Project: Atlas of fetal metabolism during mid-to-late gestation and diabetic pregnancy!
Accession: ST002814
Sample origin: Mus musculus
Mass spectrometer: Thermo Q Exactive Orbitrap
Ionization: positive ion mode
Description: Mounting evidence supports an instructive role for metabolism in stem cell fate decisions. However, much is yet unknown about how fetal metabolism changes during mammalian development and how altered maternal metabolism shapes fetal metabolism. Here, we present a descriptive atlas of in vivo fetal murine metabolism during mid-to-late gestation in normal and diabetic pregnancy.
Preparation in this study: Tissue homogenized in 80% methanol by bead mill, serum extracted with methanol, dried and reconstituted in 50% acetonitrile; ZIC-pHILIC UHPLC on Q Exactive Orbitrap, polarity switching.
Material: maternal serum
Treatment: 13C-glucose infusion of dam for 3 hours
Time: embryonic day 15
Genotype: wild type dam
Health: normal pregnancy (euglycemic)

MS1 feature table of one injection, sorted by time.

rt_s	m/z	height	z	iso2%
333	176.1276	4.3e4	-	-
333	177.0863	3.7e4	-	-
333	168.0650	3.5e4	-	-
333	421.1065	3.5e4	-	-
333	188.1024	3.1e4	-	-
333	373.1352	2.8e4	-	-
333	216.1222	2.4e4	-	-
333	397.1096	2.4e4	-	-
333	334.1844	2.3e4	-	-
337	224.1120	2.4e5	1	-
337	240.1081	1.3e5	-	-
337	170.0339	1.0e5	-	-
337	267.0575	8.8e4	-	-
337	276.1252	6.7e4	-	-
337	166.0719	4.6e4	-	-
337	370.1360	4.0e4	-	-
337	212.1078	3.3e4	-	-
337	272.1325	2.8e4	-	-
337	257.0732	2.8e4	-	-
337	266.0736	2.8e4	-	-
337	206.0661	2.1e4	-	-
340	117.0677	2.8e5	-	-
340	290.1334	8.7e4	-	-
340	482.1529	8.4e4	-	-
340	923.4610	4.0e4	-	-
340	270.0726	3.6e4	-	-
340	404.9835	3.2e4	-	-
340	172.0362	2.1e4	-	-
343	337.1589	1.4e5	1	-
343	359.1543	9.1e4	-	-
343	320.1592	8.5e4	-	-
343	394.0910	5.0e4	-	-
343	205.1450	4.4e4	-	-
343	350.1539	4.1e4	-	-
343	498.0645	3.5e4	-	-
343	360.0777	2.8e4	-	-
346	116.0634	3.0e5	-	-
346	160.0963	2.2e5	-	-
346	354.2008	1.1e5	1	-
346	262.1384	7.7e4	-	-
346	245.0151	7.6e4	-	-
346	121.0872	7.2e4	-	-
346	309.1464	6.7e4	-	-
346	420.0872	6.4e4	-	-
346	923.3515	4.4e4	-	-
346	219.1736	4.4e4	-	-
346	302.1585	4.2e4	-	-
346	230.1322	4.1e4	-	-
346	245.1234	3.4e4	-	-
346	467.0406	3.4e4	-	-
346	731.2361	3.2e4	-	-
349	120.0838	2.6e5	-	-
349	211.1046	1.4e5	-	-
349	173.0915	1.4e5	-	-
349	968.3609	1.0e5	-	-
349	327.0066	8.9e4	-	-
349	381.1783	7.3e4	-	-
349	245.1485	6.4e4	-	-
349	498.2787	4.2e4	-	-
349	234.1431	3.6e4	-	-
349	248.0802	2.8e4	-	-
352	116.0649	3.2e5	-	-
352	116.0791	3.2e5	-	-
352	116.0596	3.0e5	-	-
352	382.1245	2.0e5	-	-
352	133.0552	1.2e5	-	-
352	286.1749	8.7e4	-	-
352	182.0708	7.7e4	-	-
352	115.0174	6.7e4	-	-
352	227.0784	5.9e4	-	-
352	157.0967	5.4e4	-	-
352	190.1431	4.9e4	-	-
352	217.1174	4.5e4	-	-
352	231.1693	4.0e4	-	-
352	212.1155	3.6e4	-	-
352	187.1434	3.0e4	-	-
352	212.0743	2.9e4	-	-
352	174.1482	2.8e4	-	-
352	923.2372	2.6e4	-	-
352	155.1062	2.3e4	-	-
352	107.8298	2.3e4	-	-
352	184.0598	2.2e4	-	-
355	229.1538	3.5e5	1	-
355	250.1387	3.4e5	1	-
355	147.0435	2.1e5	-	-
355	133.0194	2.0e5	-	-
355	133.0443	1.9e5	-	-
355	133.0782	1.7e5	-	-
355	119.0489	1.6e5	-	-
355	182.1084	1.2e5	-	-
355	133.0646	1.1e5	-	-
355	182.0558	1.1e5	-	-
355	182.0737	9.3e4	-	-
355	219.1330	8.2e4	-	-
355	969.0276	6.8e4	-	-
355	115.0637	5.9e4	-	-
355	133.0673	4.7e4	-	-
355	133.0394	4.2e4	-	-
355	120.1016	4.2e4	-	-
355	251.1332	3.7e4	-	-
355	249.1201	3.1e4	-	-
355	329.0036	3.0e4	-	-
355	255.1328	3.0e4	-	-
355	137.0593	2.9e4	-	-
355	277.0883	2.6e4	-	-
358	970.3643	3.4e5	3	-
358	970.1425	2.4e5	3	-
358	123.0439	1.7e5	-	-
358	968.8066	1.7e5	-	-
358	116.0804	1.6e5	-	-
358	968.6929	1.4e5	-	-
358	134.0575	1.4e5	-	-
358	297.1433	1.2e5	-	-
358	873.7270	9.8e4	-	-
358	968.2528	9.1e4	3	-
358	254.1225	8.9e4	-	-
358	363.1534	7.4e4	-	-
358	171.0160	7.3e4	-	-
358	227.1381	7.1e4	-	-
358	972.7016	6.8e4	-	-
358	873.6285	6.0e4	-	-
358	290.1587	4.7e4	-	-
358	225.0861	4.4e4	-	-
358	873.8280	4.3e4	-	-
358	876.6332	4.2e4	-	-
358	116.1249	3.8e4	-	-
358	116.1749	3.2e4	-	-
358	974.2600	3.2e4	-	-
361	143.0811	3.3e5	-	-
361	117.0681	3.2e5	-	-
361	116.0389	2.4e5	-	-
361	265.1131	2.4e5	-	-
361	133.1003	2.1e5	-	-
361	161.0915	2.1e5	-	-
361	133.0430	1.9e5	-	-
361	279.0998	1.8e5	1	-
361	204.0624	1.6e5	-	-
361	182.1445	1.5e5	-	-
361	182.0534	1.4e5	-	-
361	393.1672	1.4e5	1	-
361	226.0442	1.2e5	-	-
361	182.0725	1.0e5	-	-
361	117.0774	9.3e4	-	-
361	970.0304	9.2e4	-	-
361	971.8126	6.4e4	-	-
361	873.4276	6.3e4	-	-
361	164.0912	6.2e4	-	-
361	115.0370	6.2e4	-	-
361	115.0825	6.0e4	-	-
361	875.1297	5.8e4	2	-
361	183.0776	5.8e4	-	-
361	220.0364	5.4e4	-	-
361	364.0905	5.3e4	-	-
361	136.0706	5.2e4	-	-
361	972.5909	4.7e4	-	-
361	969.1414	4.6e4	-	-
361	287.0949	4.1e4	-	-
361	872.1290	3.5e4	-	-
361	366.1287	3.2e4	-	-
361	248.1635	2.9e4	-	-
364	970.2532	2.8e5	3	-
364	133.0763	1.7e5	-	-
364	250.0500	1.5e5	-	-
364	160.1100	1.3e5	-	-
364	160.0784	1.1e5	-	-
364	182.1061	1.1e5	-	-
364	206.0440	8.0e4	-	-
364	971.7004	6.2e4	-	-
364	244.0784	4.9e4	-	-
364	400.1445	4.8e4	-	-
364	348.1749	4.6e4	-	-
367	162.1040	3.1e5	-	-
367	162.1190	3.0e5	-	-
367	162.1176	2.1e5	-	-
367	162.1022	1.3e5	-	-
367	333.1674	1.2e5	-	-
367	365.1724	1.1e5	-	-
367	875.3307	8.5e4	-	-
367	876.7343	7.8e4	2	-
367	193.0940	5.7e4	-	-
367	202.0704	5.6e4	-	-
367	161.1299	4.9e4	-	-
367	307.0634	4.3e4	-	-
367	153.0403	3.7e4	-	-
367	165.1129	3.2e4	-	-
367	146.1360	3.0e4	-	-
367	186.1483	2.9e4	-	-
367	169.1218	2.9e4	-	-
367	445.1633	2.9e4	-	-
367	182.0471	2.7e4	-	-
367	466.1548	2.6e4	-	-
370	162.1050	3.2e5	-	-
370	162.1063	3.0e5	-	-
370	968.4718	1.8e5	-	-
370	163.1091	1.8e5	-	-
370	188.0345	1.7e5	-	-
370	162.0833	1.3e5	-	-
370	160.1856	1.2e5	-	-
370	162.0982	1.2e5	-	-
370	162.1210	1.1e5	-	-
